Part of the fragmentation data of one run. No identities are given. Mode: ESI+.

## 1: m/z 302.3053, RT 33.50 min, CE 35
(266.3099; 6)
(284.2807; 100)

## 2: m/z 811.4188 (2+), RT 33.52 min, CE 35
(308.2673; 2)
(421.2788; 3)
(538.1990; 2)
(666.2285; 13)
(667.0595; 4)
(671.4954; 3)
(680.2267; 54)
(680.9658; 15)
(722.8270; 15)
(723.5901; 7)
(727.9994; 4)
(736.7606; 100)
(737.4370; 35)
(788.4907; 25)
(793.2941; 4)
(794.0788; 10)
(801.8933; 3)
(994.3860; 3)
(995.4912; 4)
(1065.4021; 4)
(1066.4023; 6)
(1067.4470; 3)
(1164.5107; 9)
(1165.5479; 21)
(1166.5337; 8)
(1221.6104; 4)
(1222.6165; 10)
(1223.7209; 3)

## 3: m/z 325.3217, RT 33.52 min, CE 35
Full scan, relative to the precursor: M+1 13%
(269.1964; 3)
(308.3035; 100)

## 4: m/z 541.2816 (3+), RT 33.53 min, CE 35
(491.3754; 14)
(497.6910; 3)
(509.6989; 7)
(525.6381; 8)
(582.9039; 3)
(679.7882; 3)
(680.5163; 3)
(736.5298; 100)
(737.4089; 4)

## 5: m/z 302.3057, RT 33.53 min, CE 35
(266.4255; 5)
(284.2597; 100)

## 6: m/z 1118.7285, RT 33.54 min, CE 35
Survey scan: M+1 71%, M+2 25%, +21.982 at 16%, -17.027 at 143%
(439.4403; 20)
(486.2010; 23)
(638.3889; 40)
(686.4863; 47)
(794.1478; 22)
(794.7661; 21)
(829.7448; 15)
(861.6852; 10)
(862.4943; 13)
(864.3127; 34)
(884.1675; 56)
(892.1470; 39)
(956.2352; 100)
(985.5820; 10)
(999.0393; 15)
(1074.6333; 14)
(1100.5549; 35)
(1101.4060; 30)

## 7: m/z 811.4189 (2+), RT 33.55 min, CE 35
(308.2557; 2)
(666.4092; 15)
(667.3842; 2)
(671.7312; 2)
(680.4011; 68)
(681.4028; 5)
(722.9699; 18)
(728.0967; 5)
(736.7709; 100)
(737.5800; 37)
(788.4033; 19)
(789.0693; 7)
(793.3151; 4)
(794.0120; 7)
(802.0961; 5)
(995.5908; 4)
(1065.4274; 4)
(1066.5354; 7)
(1164.5146; 7)
(1165.4976; 18)
(1166.4730; 8)
(1221.4712; 3)
(1222.4937; 8)
(1223.5387; 3)

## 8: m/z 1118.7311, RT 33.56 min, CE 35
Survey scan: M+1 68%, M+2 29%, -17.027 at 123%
(403.0644; 19)
(436.2985; 25)
(571.4578; 86)
(682.4583; 20)
(759.1312; 8)
(776.4150; 51)
(794.5720; 14)
(845.3204; 15)
(862.0472; 100)
(972.5739; 8)
(1029.6554; 45)
(1060.7271; 8)
(1064.1687; 16)
(1074.5386; 46)
(1100.2665; 74)

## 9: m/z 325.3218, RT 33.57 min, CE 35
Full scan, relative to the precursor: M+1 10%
(268.1924; 3)
(269.2389; 11)
(308.3207; 100)

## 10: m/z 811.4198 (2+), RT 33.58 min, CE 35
(665.8143; 2)
(666.4903; 13)
(680.2665; 34)
(680.9792; 13)
(722.7877; 14)
(723.6607; 3)
(727.7209; 2)
(728.5965; 3)
(736.9092; 100)
(737.8544; 5)
(788.4857; 18)
(793.7244; 11)
(794.6686; 3)
(802.2949; 3)
(994.4536; 2)
(995.4228; 3)
(1065.4373; 4)
(1066.4771; 5)
(1164.4718; 7)
(1165.4839; 13)
(1166.5730; 6)
(1221.7109; 4)
(1222.5914; 5)
(1223.5399; 3)

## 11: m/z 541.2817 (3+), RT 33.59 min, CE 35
(491.3607; 15)
(497.8298; 5)
(509.8073; 8)
(525.5432; 6)
(680.0958; 6)
(736.5157; 100)
(737.3770; 4)

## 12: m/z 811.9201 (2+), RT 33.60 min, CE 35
(666.1241; 5)
(666.9321; 12)
(680.2051; 21)
(680.9555; 46)
(722.5833; 4)
(723.5195; 13)
(728.3232; 5)
(729.1746; 2)
(736.7017; 37)
(737.4843; 100)
(788.9854; 28)
(794.1347; 10)
(794.8578; 3)
(802.6201; 4)
(995.3716; 4)
(996.4119; 3)
(1066.4585; 7)
(1067.4139; 6)
(1164.5608; 4)
(1165.6279; 12)
(1166.5374; 14)
(1167.5967; 4)
(1222.6001; 5)
(1223.5858; 8)

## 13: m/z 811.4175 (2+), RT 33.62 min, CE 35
(308.2693; 2)
(658.1467; 2)
(666.1293; 14)
(666.9268; 5)
(680.2428; 53)
(681.0082; 19)
(722.9420; 16)
(728.0917; 7)
(736.7670; 100)
(737.5081; 41)
(788.4756; 25)
(789.5263; 3)
(793.3076; 5)
(794.0071; 8)
(801.7219; 2)
(995.3957; 3)
(1065.4409; 4)
(1066.5146; 8)
(1067.5192; 4)
(1164.4432; 10)
(1165.5032; 22)
(1166.5171; 6)
(1221.5093; 3)
(1222.5061; 9)
(1223.5216; 3)

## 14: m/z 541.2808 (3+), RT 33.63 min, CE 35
(491.3550; 11)
(497.8028; 4)
(509.6627; 8)
(525.1241; 2)
(525.8603; 5)
(582.8987; 2)
(679.7875; 4)
(680.4531; 2)
(736.5143; 100)
(737.4297; 4)

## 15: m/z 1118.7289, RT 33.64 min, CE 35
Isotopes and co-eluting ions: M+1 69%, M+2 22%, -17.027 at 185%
(679.8542; 34)
(681.3018; 100)
(782.0770; 38)
(800.3355; 53)
(803.3092; 82)
(838.0859; 49)
(956.3440; 27)
(1082.4470; 41)

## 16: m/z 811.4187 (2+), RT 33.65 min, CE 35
(308.2486; 2)
(666.2199; 12)
(667.0457; 4)
(671.7928; 3)
(680.2361; 56)
(681.0745; 17)
(722.7546; 15)
(723.5905; 6)
(728.1965; 6)
(736.7894; 100)
(737.4963; 41)
(788.3613; 17)
(789.0320; 10)
(793.5635; 12)
(794.4538; 4)
(802.0657; 4)
(994.6037; 2)
(995.4393; 4)
(1065.5813; 5)
(1066.4978; 8)
(1067.4309; 3)
(1164.5431; 10)
(1165.5258; 20)
(1166.5696; 6)
(1221.4159; 3)
(1222.5708; 9)
(1223.5452; 4)
(1359.4617; 2)

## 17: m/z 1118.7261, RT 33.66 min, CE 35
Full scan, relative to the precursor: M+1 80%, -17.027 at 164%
(634.0720; 34)
(665.6337; 31)
(700.2775; 45)
(800.3007; 18)
(894.2719; 78)
(956.6526; 16)
(990.6875; 95)
(1002.4598; 25)
(1033.9963; 30)
(1100.5166; 100)

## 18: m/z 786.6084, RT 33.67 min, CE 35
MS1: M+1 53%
(308.2002; 12)
(342.2943; 15)
(367.4001; 17)
(412.5013; 14)
(469.6522; 21)
(499.7431; 38)
(504.4062; 52)
(522.4048; 25)
(554.1034; 56)
(569.0493; 27)
(574.5122; 40)
(589.1087; 29)
(601.5236; 77)
(603.7032; 11)
(606.2562; 10)
(624.3520; 50)
(628.8194; 31)
(639.4828; 21)
(645.3107; 21)
(652.9929; 31)
(656.0079; 66)
(657.1566; 9)
(658.2236; 13)
(665.1793; 30)
(666.3163; 8)
(670.0886; 10)
(674.6744; 9)
(683.4313; 7)
(709.3607; 19)
(729.9145; 24)
(734.4210; 11)
(740.0237; 8)
(754.0927; 59)
(754.8503; 10)
(764.3207; 29)
(768.4056; 100)

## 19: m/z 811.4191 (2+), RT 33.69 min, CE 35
(308.1433; 3)
(456.1820; 3)
(666.2438; 14)
(667.0541; 3)
(680.1989; 52)
(680.9446; 16)
(722.7529; 15)
(723.5330; 5)
(728.1173; 8)
(736.7693; 100)
(737.4766; 34)
(788.3492; 18)
(788.9836; 8)
(793.6179; 12)
(794.3781; 3)
(802.1701; 5)
(995.5027; 4)
(996.4904; 2)
(1065.3804; 4)
(1066.4371; 9)
(1067.4036; 3)
(1164.5574; 7)
(1165.5264; 23)
(1166.5322; 6)
(1221.6194; 5)
(1222.5626; 8)
(1223.6193; 4)

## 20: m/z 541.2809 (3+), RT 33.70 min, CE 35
(491.3520; 15)
(497.9028; 4)
(509.6357; 8)
(525.7156; 7)
(582.7962; 4)
(679.8139; 4)
(736.5158; 100)
(737.4514; 3)

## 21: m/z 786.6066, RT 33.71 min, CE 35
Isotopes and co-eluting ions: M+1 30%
(257.0619; 6)
(311.6853; 7)
(435.1076; 18)
(467.5388; 9)
(478.3655; 10)
(502.4685; 17)
(505.4534; 17)
(520.5074; 18)
(522.4178; 46)
(553.2851; 48)
(585.1730; 6)
(601.4709; 100)
(603.5414; 16)
(644.5345; 15)
(645.8120; 31)
(666.1160; 38)
(671.6360; 28)
(704.5120; 12)
(719.2360; 43)
(720.7689; 23)
(734.9677; 6)
(736.1997; 21)
(736.9856; 7)
(750.7149; 3)
(754.0247; 17)
(765.8853; 19)
(768.4792; 64)

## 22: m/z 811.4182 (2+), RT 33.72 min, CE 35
(666.1763; 11)
(666.9003; 5)
(680.2187; 37)
(680.9485; 12)
(722.9374; 14)
(728.1335; 7)
(736.9295; 100)
(737.9271; 5)
(788.3595; 13)
(789.0828; 6)
(793.6360; 7)
(794.5504; 2)
(802.0359; 4)
(994.4432; 2)
(1065.4568; 3)
(1066.5006; 5)
(1164.5043; 6)
(1165.5159; 15)
(1166.5640; 5)
(1222.5026; 7)
(1359.6743; 2)

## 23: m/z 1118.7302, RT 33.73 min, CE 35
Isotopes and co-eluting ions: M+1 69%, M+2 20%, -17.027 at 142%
(324.0069; 21)
(529.8743; 29)
(678.2095; 16)
(794.4750; 48)
(840.4935; 100)
(874.4407; 51)
(877.4969; 25)
(924.1088; 18)
(925.9696; 40)
(956.0599; 25)

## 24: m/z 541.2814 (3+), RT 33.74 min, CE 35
(491.3589; 13)
(497.6865; 4)
(509.7083; 8)
(525.6512; 6)
(626.2817; 2)
(736.4901; 100)

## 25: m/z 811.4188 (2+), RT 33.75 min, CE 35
(308.2701; 2)
(666.3015; 11)
(666.9323; 5)
(680.4114; 63)
(681.3912; 3)
(722.3176; 3)
(723.0490; 14)
(728.1005; 5)
(728.9364; 2)
(736.7957; 100)
(737.5555; 34)
(788.5072; 28)
(793.5959; 10)
(794.5148; 6)
(802.2195; 5)
(994.4509; 3)
(995.3951; 5)
(1065.4473; 6)
(1066.4944; 7)
(1067.5537; 2)
(1164.4806; 9)
(1165.5037; 20)
(1166.5073; 5)
(1221.5374; 3)
(1222.6122; 7)
(1223.5671; 2)

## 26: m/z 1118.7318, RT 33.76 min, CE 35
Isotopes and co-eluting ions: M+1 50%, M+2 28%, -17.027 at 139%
(648.6254; 19)
(794.5467; 12)
(797.0378; 21)
(821.4410; 43)
(862.2992; 18)
(937.3851; 32)
(956.5718; 9)
(1056.3501; 100)
(1064.7708; 61)
(1100.7544; 25)

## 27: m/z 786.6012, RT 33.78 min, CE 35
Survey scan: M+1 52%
(369.2514; 7)
(424.3638; 6)
(455.3746; 7)
(504.2834; 30)
(506.0392; 5)
(514.3476; 6)
(542.1442; 11)
(559.3101; 5)
(571.2593; 42)
(574.2466; 13)
(585.0662; 4)
(601.5001; 100)
(603.5896; 7)
(606.6735; 16)
(624.3459; 24)
(626.5997; 4)
(638.2110; 11)
(645.6710; 25)
(653.1631; 16)
(665.1968; 6)
(667.0246; 17)
(668.3618; 9)
(671.3089; 6)
(680.3677; 23)
(682.9142; 9)
(710.3043; 23)
(743.1763; 30)
(754.9896; 42)
(758.4001; 3)
(759.1594; 9)
(768.4062; 20)
(769.4333; 4)

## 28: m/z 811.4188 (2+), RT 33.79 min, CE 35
(308.2339; 3)
(456.3721; 3)
(666.2382; 13)
(667.0584; 4)
(680.2296; 42)
(681.0023; 15)
(722.8203; 12)
(723.4614; 5)
(728.0072; 6)
(736.8126; 100)
(737.5602; 25)
(788.3644; 18)
(789.0242; 7)
(793.6245; 11)
(794.4615; 3)
(802.0584; 5)
(994.3891; 3)
(995.4443; 3)
(1065.4365; 5)
(1066.5383; 7)
(1164.6892; 8)
(1165.5935; 18)
(1166.5706; 6)
(1221.5596; 3)
(1222.5295; 5)
(1223.5635; 2)

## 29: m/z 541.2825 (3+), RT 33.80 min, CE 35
(491.3391; 13)
(497.6837; 3)
(509.7007; 9)
(525.5666; 8)
(679.7784; 2)
(680.4139; 3)
(736.4968; 100)
(737.4583; 2)

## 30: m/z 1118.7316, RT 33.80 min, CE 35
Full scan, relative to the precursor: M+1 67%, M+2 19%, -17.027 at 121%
(340.3758; 18)
(664.5845; 12)
(728.5255; 14)
(774.9899; 13)
(794.5464; 15)
(799.4386; 15)
(829.7883; 40)
(846.4246; 5)
(860.1077; 19)
(908.2327; 14)
(956.6133; 12)
(1036.8195; 41)
(1055.2339; 10)
(1086.9204; 50)
(1100.7157; 100)

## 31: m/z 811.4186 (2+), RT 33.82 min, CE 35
(308.2473; 3)
(538.2292; 2)
(666.2911; 15)
(680.3896; 60)
(681.4462; 3)
(722.8931; 15)
(723.5124; 3)
(728.0479; 5)
(736.7962; 100)
(737.4747; 32)
(788.5356; 25)
(793.6773; 9)
(794.4250; 3)
(802.2086; 3)
(994.4062; 2)
(995.4224; 4)
(1065.4672; 5)
(1066.5105; 9)
(1164.4493; 7)
(1165.5248; 20)
(1166.5315; 7)
(1221.5513; 3)
(1222.5922; 7)
(1223.6044; 4)

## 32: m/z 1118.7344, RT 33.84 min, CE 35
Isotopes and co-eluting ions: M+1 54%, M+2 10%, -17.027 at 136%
(793.4537; 21)
(956.2534; 42)
(958.6545; 100)

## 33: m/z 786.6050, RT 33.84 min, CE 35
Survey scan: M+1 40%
(273.1970; 58)
(309.2025; 9)
(329.0240; 6)
(338.1224; 7)
(395.9407; 27)
(416.2399; 11)
(424.3849; 13)
(468.5127; 9)
(469.4359; 13)
(478.3155; 7)
(502.5933; 42)
(504.5341; 39)
(522.3799; 38)
(524.9391; 11)
(532.1216; 100)
(561.6536; 9)
(578.5137; 22)
(593.1809; 19)
(597.5717; 35)
(601.4570; 43)
(602.0725; 14)
(603.4509; 18)
(606.2830; 33)
(610.5627; 24)
(633.3578; 9)
(645.4948; 32)
(647.5107; 27)
(709.3562; 15)
(734.2726; 5)
(768.6533; 83)

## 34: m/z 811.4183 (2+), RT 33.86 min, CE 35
(308.2830; 3)
(538.4181; 2)
(666.2281; 17)
(667.0272; 5)
(671.5871; 3)
(680.2305; 54)
(680.9837; 17)
(722.7329; 15)
(723.5544; 5)
(728.1441; 7)
(736.7786; 100)
(737.4868; 34)
(788.5233; 26)
(793.4744; 8)
(794.2695; 7)
(802.2927; 5)
(994.3821; 3)
(995.5488; 3)
(1065.4496; 4)
(1066.4441; 10)
(1067.5408; 3)
(1164.5630; 11)
(1165.5730; 19)
(1166.5126; 7)
(1221.7725; 6)
(1222.5579; 7)
(1223.4368; 3)

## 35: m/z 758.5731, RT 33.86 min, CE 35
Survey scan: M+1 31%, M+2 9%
(221.0358; 4)
(281.2421; 4)
(325.1519; 9)
(347.2488; 12)
(363.1165; 4)
(446.1816; 4)
(475.3660; 5)
(478.4821; 38)
(488.3307; 4)
(494.3997; 7)
(496.4207; 39)
(502.4598; 44)
(503.4030; 26)
(508.2963; 3)
(532.5841; 8)
(573.3906; 35)
(575.2163; 30)
(578.6235; 18)
(586.1537; 5)
(596.3054; 30)
(625.9219; 11)
(642.3583; 5)
(648.1021; 13)
(657.4263; 9)
(660.1961; 15)
(671.9639; 3)
(677.1747; 8)
(681.1314; 6)
(699.0776; 22)
(700.6036; 16)
(713.3007; 11)
(722.8209; 26)
(730.1380; 3)
(740.2250; 100)

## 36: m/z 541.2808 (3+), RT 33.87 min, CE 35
(491.3265; 16)
(497.7515; 4)
(509.8282; 9)
(525.6473; 6)
(680.0224; 5)
(736.4781; 100)
(737.4379; 3)

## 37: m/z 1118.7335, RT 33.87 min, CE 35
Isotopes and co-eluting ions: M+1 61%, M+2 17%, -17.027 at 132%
(398.3351; 19)
(620.3090; 50)
(677.5786; 18)
(794.0427; 97)
(865.8479; 32)
(908.4962; 15)
(926.1316; 23)
(955.9985; 34)
(1100.2773; 100)

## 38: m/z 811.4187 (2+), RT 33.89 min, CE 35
(308.3061; 3)
(666.2364; 13)
(667.0127; 4)
(680.3765; 52)
(681.4615; 3)
(723.0449; 13)
(727.9849; 4)
(736.3266; 11)
(736.9756; 100)
(737.9235; 5)
(788.5195; 20)
(793.3373; 4)
(794.0330; 6)
(802.2141; 4)
(994.5873; 2)
(995.4249; 3)
(1065.4282; 4)
(1066.4695; 6)
(1164.4595; 9)
(1165.5773; 16)
(1166.5691; 5)
(1221.5641; 4)
(1222.5833; 7)
(1223.5782; 3)

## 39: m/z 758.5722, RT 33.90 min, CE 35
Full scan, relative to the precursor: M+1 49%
(441.4139; 14)
(445.1392; 10)
(448.3857; 14)
(455.4244; 6)
(478.3132; 10)
(496.2909; 13)
(503.2800; 7)
(532.4414; 7)
(564.5270; 21)
(573.4641; 28)
(575.6198; 10)
(584.4639; 7)
(599.3441; 4)
(620.4695; 10)
(640.4075; 15)
(646.2857; 9)
(654.2032; 15)
(660.0828; 42)
(666.2161; 7)
(695.1506; 5)
(699.3309; 18)
(706.7095; 60)
(714.3370; 10)
(740.2864; 100)
(741.7051; 26)

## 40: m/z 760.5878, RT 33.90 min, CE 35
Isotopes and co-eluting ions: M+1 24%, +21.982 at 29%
(278.2688; 4)
(281.1470; 3)
(429.1449; 3)
(445.4107; 7)
(478.7685; 11)
(491.8333; 3)
(496.4151; 3)
(522.1304; 5)
(527.5473; 3)
(545.0047; 10)
(575.4977; 100)
(580.4850; 4)
(598.2523; 12)
(618.7798; 5)
(660.3748; 25)
(666.6063; 2)
(691.8875; 8)
(723.7753; 2)
(724.5534; 4)
(727.8683; 2)
(739.1531; 3)
(742.2779; 20)
(752.1116; 3)

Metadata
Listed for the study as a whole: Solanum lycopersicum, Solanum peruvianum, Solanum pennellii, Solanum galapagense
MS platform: LTQ-FT (Thermo Fisher Scientific)
Sample: cultivar: Micro-Tom; tissue: fruit; organism: Solanum lycopersicum
Title: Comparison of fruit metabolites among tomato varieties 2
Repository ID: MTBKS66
